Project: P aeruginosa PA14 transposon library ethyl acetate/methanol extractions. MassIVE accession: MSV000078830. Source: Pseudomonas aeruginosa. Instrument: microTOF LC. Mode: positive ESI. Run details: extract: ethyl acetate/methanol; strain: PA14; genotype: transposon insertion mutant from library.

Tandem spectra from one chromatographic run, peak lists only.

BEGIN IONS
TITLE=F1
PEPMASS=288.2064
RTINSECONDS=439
111.122 8
133.053 12
146.060 13
147.065 13
159.072 12
162.054 12
174.057 27
175.066 42
176.069 16
185.088 11
186.058 100
187.050 9
188.067 38
189.075 9
190.087 10
198.097 20
199.094 8
200.084 10
202.073 8
217.094 11
226.123 7
286.184 61
END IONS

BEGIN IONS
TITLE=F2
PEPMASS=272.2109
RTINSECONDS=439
156.089 9
159.072 100
168.085 11
169.091 17
172.083 47
173.083 15
175.056 13
176.074 15
183.070 19
184.077 88
185.085 55
186.071 9
187.064 18
188.071 9
196.083 9
198.106 10
200.030 10
270.185 68
END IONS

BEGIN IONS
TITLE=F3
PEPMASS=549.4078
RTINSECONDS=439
176.015 34
188.115 27
202.064 28
228.144 33
258.147 32
282.176 27
286.187 29
379.187 29
380.293 29
437.251 100
507.364 40
511.306 24
530.406 26
END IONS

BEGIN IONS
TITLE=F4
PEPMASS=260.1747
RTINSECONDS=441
89.036 7
130.070 6
147.068 24
148.072 5
154.065 7
158.062 12
159.069 18
160.072 8
162.054 5
172.075 5
173.076 6
174.055 7
175.063 100
176.067 16
186.063 6
187.097 7
188.069 19
189.078 11
222.937 5
243.162 6
245.129 6
258.161 16
END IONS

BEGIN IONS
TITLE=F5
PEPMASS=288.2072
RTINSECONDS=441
146.062 10
147.073 10
148.072 10
158.059 10
159.070 45
162.078 9
172.074 22
174.058 12
175.062 99
176.068 23
177.067 10
184.076 13
185.093 16
186.061 87
187.067 20
188.065 25
189.078 22
198.094 20
200.105 11
201.086 12
227.096 11
286.183 100
END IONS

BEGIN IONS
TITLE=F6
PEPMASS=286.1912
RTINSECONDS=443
130.085 11
142.068 7
146.062 22
156.073 7
159.068 19
168.089 7
172.079 7
175.065 58
176.069 14
184.080 23
185.927 7
186.057 100
187.061 11
188.073 16
189.077 7
198.100 22
200.075 11
204.107 11
214.089 8
216.108 8
225.150 8
284.212 10
END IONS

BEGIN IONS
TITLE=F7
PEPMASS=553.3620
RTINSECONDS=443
172.113 10
272.211 16
273.158 11
299.358 10
371.211 7
383.294 12
385.177 5
497.278 100
498.279 31
515.262 10
550.484 8
551.358 7
END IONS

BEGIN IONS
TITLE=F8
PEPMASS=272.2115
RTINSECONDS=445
131.075 13
159.067 67
160.064 14
161.073 13
168.089 9
172.077 35
175.071 16
184.077 34
185.084 61
186.048 10
270.188 100
END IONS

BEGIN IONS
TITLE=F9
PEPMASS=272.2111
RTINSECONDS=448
159.068 76
160.075 21
168.084 12
169.082 6
172.076 22
173.089 6
184.081 55
185.076 11
186.092 15
188.066 9
226.107 9
242.159 6
256.184 6
268.166 7
270.185 100
END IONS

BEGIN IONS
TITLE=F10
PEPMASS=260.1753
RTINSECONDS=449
133.046 8
139.113 8
145.077 15
146.063 26
147.068 37
158.062 15
159.067 20
162.053 9
175.066 100
176.067 39
185.101 10
186.077 13
188.073 46
189.078 23
190.078 14
242.155 11
258.146 24
END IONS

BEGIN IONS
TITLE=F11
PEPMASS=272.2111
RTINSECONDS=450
159.070 100
160.071 11
168.085 7
169.098 8
172.075 22
173.083 10
184.079 58
185.084 53
185.978 12
186.099 8
200.102 13
270.188 55
END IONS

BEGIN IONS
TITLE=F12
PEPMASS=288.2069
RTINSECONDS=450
144.042 13
146.023 9
147.069 14
159.072 11
162.069 13
172.071 11
175.058 25
186.059 100
188.073 21
189.081 13
190.086 11
200.097 14
201.077 15
270.179 5
286.182 55
END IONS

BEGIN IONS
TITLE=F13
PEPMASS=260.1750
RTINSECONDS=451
106.067 13
147.076 15
148.073 8
149.081 12
158.069 7
159.066 26
160.071 7
161.081 12
162.048 8
173.134 8
174.091 12
175.065 100
176.076 15
186.058 25
188.072 21
198.105 9
258.146 11
END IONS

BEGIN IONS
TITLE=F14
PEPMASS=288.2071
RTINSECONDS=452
83.082 13
147.075 15
158.117 20
159.073 26
162.061 11
172.079 47
173.075 13
174.060 29
175.068 89
176.065 24
184.062 15
185.075 17
186.056 99
188.070 16
189.073 18
198.087 42
200.074 14
202.081 14
258.177 9
276.168 14
285.331 13
286.181 100
END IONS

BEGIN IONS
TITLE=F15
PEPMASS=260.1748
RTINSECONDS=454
133.045 11
146.062 10
147.067 14
159.067 17
173.083 13
174.057 16
175.062 100
177.072 8
186.091 11
189.076 7
246.122 8
258.150 34
END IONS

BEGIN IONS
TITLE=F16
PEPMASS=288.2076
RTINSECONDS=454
130.069 9
132.979 10
146.061 11
147.069 10
150.986 8
158.061 7
159.071 34
172.078 9
174.066 8
175.063 29
176.064 16
183.073 13
185.083 11
186.066 29
187.059 14
188.078 17
189.076 9
199.092 12
200.065 14
286.184 100
286.347 7
END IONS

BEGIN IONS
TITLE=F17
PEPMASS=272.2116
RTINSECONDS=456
86.101 7
159.065 100
160.061 8
172.078 39
173.074 6
175.062 18
184.075 32
185.073 10
186.076 6
198.100 14
270.192 44
END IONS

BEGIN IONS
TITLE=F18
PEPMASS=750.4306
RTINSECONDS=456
90.976 8
217.103 23
218.107 7
271.095 6
290.207 8
306.154 5
307.248 6
447.122 6
487.176 7
505.185 6
617.509 5
667.233 17
668.238 17
669.239 6
693.350 7
694.353 11
695.335 10
709.373 100
710.383 51
711.379 36
712.386 18
713.541 10
END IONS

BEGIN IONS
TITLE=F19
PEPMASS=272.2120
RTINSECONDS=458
114.056 10
132.054 9
154.063 10
158.056 7
159.069 86
160.073 17
168.074 16
172.075 33
173.087 9
184.075 79
185.087 25
186.096 16
199.097 13
212.086 13
270.187 100
END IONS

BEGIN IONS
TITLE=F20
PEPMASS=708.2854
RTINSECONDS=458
299.021 12
317.033 12
361.060 7
383.082 8
399.057 5
415.105 7
433.115 7
434.129 5
461.077 6
534.666 7
605.963 6
623.760 7
651.200 18
652.197 9
653.200 11
667.235 100
668.233 28
669.226 45
669.755 5
670.210 14
685.242 7
686.233 8
END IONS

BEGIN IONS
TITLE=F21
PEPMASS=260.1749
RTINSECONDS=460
130.069 22
146.064 16
147.069 22
158.053 23
159.066 91
162.061 14
172.078 36
174.052 12
175.065 100
176.063 15
185.083 18
186.108 20
188.074 39
216.145 13
246.112 16
256.091 22
258.148 24
END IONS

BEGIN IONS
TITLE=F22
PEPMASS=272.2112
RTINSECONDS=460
159.070 74
160.071 27
167.073 8
168.080 17
172.076 85
175.052 25
184.077 92
185.085 23
270.185 100
END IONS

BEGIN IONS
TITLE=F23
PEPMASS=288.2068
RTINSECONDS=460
146.060 32
147.064 27
159.064 12
172.078 12
174.057 21
174.125 15
175.065 100
176.076 20
183.068 15
184.070 10
184.884 13
185.109 9
186.056 35
188.074 27
198.098 8
200.072 25
202.085 12
212.115 9
272.240 10
277.206 13
286.182 81
286.692 12
END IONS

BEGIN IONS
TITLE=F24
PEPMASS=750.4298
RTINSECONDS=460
173.133 3
253.101 3
315.052 4
331.137 3
332.159 3
335.081 3
387.208 5
442.222 3
521.223 5
581.489 3
615.496 4
632.421 3
653.317 4
656.302 3
669.200 3
693.346 7
695.342 5
709.374 100
710.381 47
711.380 34
712.384 11
713.363 3
END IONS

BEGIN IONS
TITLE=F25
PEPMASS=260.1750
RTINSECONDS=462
117.059 13
146.061 37
147.073 14
159.001 5
159.064 18
168.082 10
170.054 8
174.059 10
175.063 100
176.068 26
179.116 8
186.070 18
187.076 9
188.072 18
200.112 7
202.092 9
250.282 17
258.152 21
END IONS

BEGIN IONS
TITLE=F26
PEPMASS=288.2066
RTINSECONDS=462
134.056 8
144.051 15
158.055 13
159.066 44
172.074 13
175.078 13
176.066 14
177.066 14
186.058 100
187.062 20
189.087 8
190.088 9
201.078 8
202.083 15
212.117 9
286.190 98
END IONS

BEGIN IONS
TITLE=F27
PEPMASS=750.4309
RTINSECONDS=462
147.120 3
162.144 3
173.144 4
226.962 3
315.055 5
319.062 3
333.081 3
442.221 3
443.267 3
477.370 3
573.255 3
631.450 3
653.328 3
654.327 3
693.362 9
694.352 3
696.355 4
709.382 100
710.386 52
711.382 45
712.388 14
728.131 3
END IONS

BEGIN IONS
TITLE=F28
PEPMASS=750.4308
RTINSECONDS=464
243.950 4
331.135 3
332.152 3
333.059 4
346.322 3
400.088 4
521.216 4
593.518 4
617.531 3
631.434 4
633.456 3
645.886 4
654.321 4
655.332 3
693.343 11
695.348 4
696.346 3
708.182 3
709.388 100
710.395 46
711.380 44
712.389 23
END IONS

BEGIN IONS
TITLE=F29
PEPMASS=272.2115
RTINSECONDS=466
159.067 40
161.082 8
168.087 11
170.063 7
172.076 18
175.060 15
184.079 30
185.103 5
186.091 16
247.186 6
270.183 8
272.208 100
END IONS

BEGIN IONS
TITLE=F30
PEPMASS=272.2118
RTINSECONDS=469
130.064 21
147.104 22
159.068 68
160.072 87
167.083 13
168.090 18
172.076 43
175.066 22
184.076 95
185.088 19
186.092 64
187.103 17
198.097 27
200.103 25
202.119 15
203.099 26
270.186 100
END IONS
